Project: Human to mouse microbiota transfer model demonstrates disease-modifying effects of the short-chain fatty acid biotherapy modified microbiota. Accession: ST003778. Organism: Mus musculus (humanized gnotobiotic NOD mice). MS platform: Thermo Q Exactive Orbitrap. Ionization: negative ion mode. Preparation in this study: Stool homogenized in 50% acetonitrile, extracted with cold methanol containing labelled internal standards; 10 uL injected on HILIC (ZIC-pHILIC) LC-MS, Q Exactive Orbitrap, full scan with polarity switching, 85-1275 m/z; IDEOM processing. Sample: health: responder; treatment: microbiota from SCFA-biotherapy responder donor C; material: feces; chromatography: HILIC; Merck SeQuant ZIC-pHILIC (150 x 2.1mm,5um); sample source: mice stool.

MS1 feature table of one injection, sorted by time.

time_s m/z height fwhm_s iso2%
456 471.242 1.8e6 5 -
457 116.072 2.6e6 8 -
457 277.123 2.4e6 7 -
457 221.083 2.3e6 5 -
457 376.104 2.2e6 6 -
457 150.989 2.0e6 6 -
457 235.028 1.8e6 12 -
457 389.052 1.7e6 6 -
457 303.624 1.6e6 4 -
457 276.638 1.1e6 7 -
458 297.062 2.6e6 5 -
458 295.082 2.4e6 9 -
458 143.035 2.4e6 7 -
458 124.040 2.2e6 9 -
458 240.088 2.2e6 8 -
458 389.163 2.0e6 9 -
458 244.083 2.0e6 9 -
458 262.072 1.8e6 9 -
458 480.308 1.8e6 6 -
458 357.167 1.8e6 9 -
458 167.035 1.8e6 8 -
458 421.161 1.8e6 5 -
458 504.178 1.5e6 6 -
458 436.283 1.5e6 5 -
458 338.125 1.3e6 4 -
458 213.088 1.2e6 40 -
459 305.088 2.6e6 7 -
459 141.019 2.4e6 8 -
459 263.628 2.4e6 9 -
459 355.102 2.3e6 5 -
459 256.082 2.2e6 9 -
459 248.057 2.2e6 5 -
459 334.093 2.1e6 8 -
459 343.102 2.1e6 8 -
459 512.268 2.1e6 10 -
459 429.093 2.1e6 7 -
459 306.099 2.1e6 11 -
459 321.110 2.0e6 5 -
459 327.217 2.0e6 7 -
459 540.255 2.0e6 5 -
